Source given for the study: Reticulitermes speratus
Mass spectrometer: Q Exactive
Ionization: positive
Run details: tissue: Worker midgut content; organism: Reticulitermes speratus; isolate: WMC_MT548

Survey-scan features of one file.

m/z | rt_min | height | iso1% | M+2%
587.9524 | 56.70 | 4.3e4 | - | -
627.8200 | 56.70 | 3.8e4 | - | -
270.2143 | 56.70 | 3.3e4 | - | -
552.8746 | 56.70 | 3.2e4 | - | -
628.7754 | 56.70 | 2.6e4 | - | -
686.8345 | 56.70 | 2.4e4 | - | -
542.9520 | 56.73 | 2.3e4 | - | -
273.1224 | 56.77 | 4.3e4 | - | -
626.7763 | 56.77 | 2.6e4 | - | -
304.1939 | 56.88 | 3.1e4 | - | -
353.0243 | 56.92 | 2.5e4 | - | -
703.5400 | 56.92 | 2.4e4 | - | -
388.3422 | 56.95 | 2.7e4 | - | -
500.0416 | 56.95 | 2.4e4 | - | -
634.9607 | 56.98 | 9.3e4 | - | -
658.5102 | 56.98 | 6.8e4 | - | -
368.9851 | 56.98 | 5.6e4 | - | -
511.8721 | 56.98 | 4.3e4 | - | -
644.8223 | 56.98 | 3.8e4 | - | -
304.2718 | 56.98 | 3.6e4 | - | -
555.8723 | 56.98 | 3.3e4 | - | -
381.0187 | 56.98 | 3.1e4 | - | -
688.8805 | 56.98 | 2.4e4 | - | -
340.0634 | 57.02 | 1.4e5 | - | -
241.2037 | 57.02 | 5.1e4 | - | -
312.0684 | 57.02 | 2.9e4 | - | -
536.9943 | 57.06 | 4.1e4 | - | -
243.0427 | 57.10 | 4.7e4 | - | -
325.2920 | 57.10 | 4.1e4 | - | -
347.9934 | 57.10 | 2.8e4 | - | -
1321.9841 | 57.17 | 2.4e4 | - | -
415.1758 | 57.21 | 1.7e5 | 13 | -
834.2404 | 57.21 | 3.0e4 | - | -
499.0373 | 57.24 | 7.1e4 | - | -
289.1405 | 57.24 | 2.5e4 | - | -
428.0484 | 57.31 | 3.0e4 | - | -
405.9258 | 57.31 | 2.5e4 | - | -
304.2666 | 57.34 | 7.5e4 | - | -
362.0455 | 57.34 | 4.9e4 | - | -
359.9934 | 57.38 | 9.7e4 | - | -
412.0744 | 57.38 | 2.7e4 | - | -
263.0507 | 57.45 | 3.4e4 | - | -
283.2630 | 57.49 | 2.7e4 | - | -
576.9067 | 57.56 | 2.8e4 | - | -
304.2987 | 57.56 | 2.7e4 | - | -
542.9522 | 57.56 | 2.4e4 | - | -
304.2026 | 57.56 | 2.4e4 | - | -
309.8578 | 57.63 | 4.3e4 | - | -
552.8745 | 57.67 | 3.3e4 | - | -
393.0299 | 57.71 | 5.9e4 | - | -
558.1018 | 57.71 | 2.9e4 | - | -
356.2793 | 57.71 | 2.8e4 | - | -
289.2275 | 57.74 | 7.8e4 | - | -
655.9259 | 57.74 | 3.0e4 | - | -
601.9137 | 57.74 | 2.8e4 | - | -
304.2666 | 57.78 | 8.1e4 | - | -
395.1421 | 57.78 | 6.1e4 | - | -
601.9687 | 57.78 | 4.0e4 | - | -
304.2246 | 57.78 | 3.5e4 | - | -
461.9811 | 57.78 | 3.1e4 | - | -
306.3000 | 57.78 | 2.4e4 | - | -
341.0655 | 57.81 | 2.4e4 | - | -
382.1105 | 57.85 | 4.1e4 | - | -
657.9245 | 57.85 | 3.2e4 | - | -
528.9043 | 57.88 | 4.2e4 | - | -
304.1934 | 57.88 | 3.5e4 | - | -
229.1434 | 57.88 | 3.2e4 | - | -
550.2177 | 57.88 | 2.9e4 | 43 | -
467.8495 | 57.92 | 5.4e4 | - | -
238.0637 | 57.92 | 4.8e4 | - | -
259.0706 | 57.92 | 2.9e4 | - | -
598.0463 | 57.96 | 5.0e4 | - | -
498.0439 | 57.96 | 4.5e4 | - | -
287.2373 | 57.96 | 2.7e4 | - | -
482.4054 | 58.00 | 7.8e4 | - | -
531.8721 | 58.00 | 4.1e4 | - | -
304.3117 | 58.00 | 3.0e4 | - | -
262.1653 | 58.00 | 2.3e4 | - | -
285.1540 | 58.03 | 8.2e4 | - | -
251.1641 | 58.03 | 3.8e4 | - | -
332.2795 | 58.03 | 3.4e4 | - | -
263.0514 | 58.03 | 2.9e4 | - | -
352.1193 | 58.03 | 2.5e4 | - | -
597.8044 | 58.07 | 1.5e5 | - | -
256.0869 | 58.07 | 7.4e4 | - | -
330.0085 | 58.07 | 4.1e4 | - | -
489.0095 | 58.07 | 3.0e4 | - | -
256.2634 | 58.07 | 3.0e4 | - | -
304.3048 | 58.10 | 3.4e4 | - | -
304.1878 | 58.14 | 3.2e4 | - | -
513.0902 | 58.17 | 1.3e5 | - | -
304.2339 | 58.17 | 6.5e4 | - | -
328.2846 | 58.17 | 3.6e4 | - | -
584.8225 | 58.17 | 2.7e4 | - | -
512.8486 | 58.17 | 2.4e4 | - | -
307.2559 | 58.21 | 3.4e4 | - | -
456.2202 | 58.24 | 9.4e4 | - | -
551.7988 | 58.24 | 5.0e4 | - | -
298.0166 | 58.24 | 2.9e4 | - | -
318.2275 | 58.24 | 2.7e4 | - | -
289.2368 | 58.24 | 2.7e4 | - | -
236.1129 | 58.24 | 2.4e4 | - | -
295.1522 | 58.28 | 7.9e4 | - | -
335.9723 | 58.31 | 3.7e4 | - | -
421.0248 | 58.31 | 3.3e4 | - | -
243.0193 | 58.35 | 1.6e5 | - | -
530.9016 | 58.42 | 8.6e4 | - | -
541.9466 | 58.42 | 7.2e4 | 25 | -
481.8882 | 58.42 | 6.6e4 | - | -
453.7840 | 58.42 | 6.3e4 | - | -
687.8782 | 58.42 | 6.1e4 | - | -
451.8145 | 58.42 | 3.7e4 | - | -
410.7874 | 58.42 | 2.9e4 | - | -
381.0186 | 58.42 | 2.7e4 | - | -
575.9045 | 58.45 | 1.3e5 | - | -
511.8476 | 58.45 | 1.0e5 | - | -
528.8745 | 58.45 | 5.2e4 | - | -
590.9273 | 58.45 | 5.1e4 | - | -
304.1931 | 58.45 | 4.1e4 | - | -
262.0686 | 58.45 | 3.5e4 | - | -
570.9091 | 58.45 | 2.8e4 | - | -
515.8464 | 58.45 | 2.7e4 | - | -
565.5671 | 58.53 | 5.6e4 | - | -
566.0315 | 58.53 | 2.8e4 | - | -
262.0742 | 58.53 | 2.6e4 | - | -
232.1543 | 58.53 | 2.6e4 | - | -
272.1857 | 58.53 | 2.4e4 | - | -
583.9586 | 58.53 | 2.4e4 | - | -
304.3066 | 58.57 | 3.6e4 | - | -
227.1640 | 58.57 | 2.5e4 | - | -
276.1210 | 58.60 | 6.0e4 | - | -
416.1694 | 58.60 | 3.2e4 | - | -
304.2666 | 58.64 | 7.9e4 | - | -
281.1000 | 58.64 | 6.6e4 | - | -
400.1197 | 58.64 | 3.4e4 | - | -
384.0173 | 58.64 | 2.8e4 | - | -
270.2792 | 58.64 | 2.4e4 | - | -
480.0184 | 58.64 | 2.4e4 | - | -
235.0991 | 58.67 | 3.2e4 | - | -
521.0203 | 58.67 | 3.0e4 | - | -
541.9114 | 58.67 | 2.8e4 | - | -
532.8556 | 58.67 | 2.3e4 | - | -
595.8091 | 58.71 | 3.9e4 | - | -
455.9969 | 58.71 | 2.7e4 | - | -
559.9219 | 58.71 | 2.5e4 | - | -
470.8455 | 58.74 | 1.0e5 | 15 | -
514.8452 | 58.74 | 9.7e4 | - | -
572.9077 | 58.74 | 9.5e4 | - | -
702.5366 | 58.74 | 6.3e4 | - | -
512.8489 | 58.74 | 2.6e4 | - | -
471.0433 | 58.74 | 2.6e4 | - | -
576.9063 | 58.74 | 2.4e4 | - | -
391.0705 | 58.78 | 5.5e4 | - | -
321.2060 | 58.78 | 3.7e4 | - | -
489.8672 | 58.78 | 2.7e4 | - | -
231.1591 | 58.81 | 2.9e4 | - | -
343.2842 | 58.84 | 5.5e4 | - | -
598.8066 | 58.84 | 3.0e4 | - | -
554.7735 | 58.84 | 2.9e4 | - | -
346.0318 | 58.84 | 2.9e4 | - | -
686.8343 | 58.88 | 2.4e4 | - | -
395.0714 | 58.92 | 5.8e4 | - | -
446.0070 | 58.92 | 3.1e4 | - | -
535.7517 | 58.92 | 2.9e4 | - | -
416.1694 | 58.92 | 2.7e4 | - | -
353.0243 | 58.92 | 2.4e4 | - | -
304.2338 | 58.96 | 6.4e4 | - | -
355.1180 | 58.96 | 3.8e4 | - | -
246.1700 | 58.96 | 3.6e4 | - | -
418.9757 | 58.96 | 2.6e4 | - | -
226.1591 | 58.96 | 2.5e4 | - | -
251.0002 | 58.96 | 2.4e4 | - | -
253.0340 | 58.99 | 4.5e4 | - | -
252.1018 | 58.99 | 3.6e4 | - | -
494.7494 | 58.99 | 2.4e4 | - | -
554.8695 | 59.03 | 1.4e5 | - | -
569.9072 | 59.03 | 9.4e4 | - | -
394.0684 | 59.03 | 6.9e4 | - | -
394.2936 | 59.03 | 2.5e4 | - | -
446.1208 | 59.03 | 2.3e4 | - | -
583.9937 | 59.06 | 5.2e4 | - | -
521.7727 | 59.06 | 4.2e4 | - | -
330.0791 | 59.06 | 2.7e4 | - | -
537.9999 | 59.06 | 2.6e4 | - | -
287.2377 | 59.06 | 2.6e4 | - | -
273.2061 | 59.06 | 2.3e4 | - | -
408.0510 | 59.10 | 4.9e4 | - | -
732.8752 | 59.10 | 4.2e4 | - | -
612.0981 | 59.10 | 3.6e4 | - | -
387.9519 | 59.10 | 2.4e4 | - | -
483.0154 | 59.13 | 6.1e4 | - | -
424.0249 | 59.13 | 4.1e4 | - | -
514.0930 | 59.13 | 4.0e4 | - | -
372.1261 | 59.17 | 1.7e5 | - | -
251.0370 | 59.17 | 1.1e5 | - | -
396.0299 | 59.17 | 2.9e4 | - | -
481.0155 | 59.17 | 2.5e4 | - | -
239.1641 | 59.20 | 3.3e4 | - | -
408.7866 | 59.20 | 3.1e4 | - | -
380.0562 | 59.20 | 3.1e4 | - | -
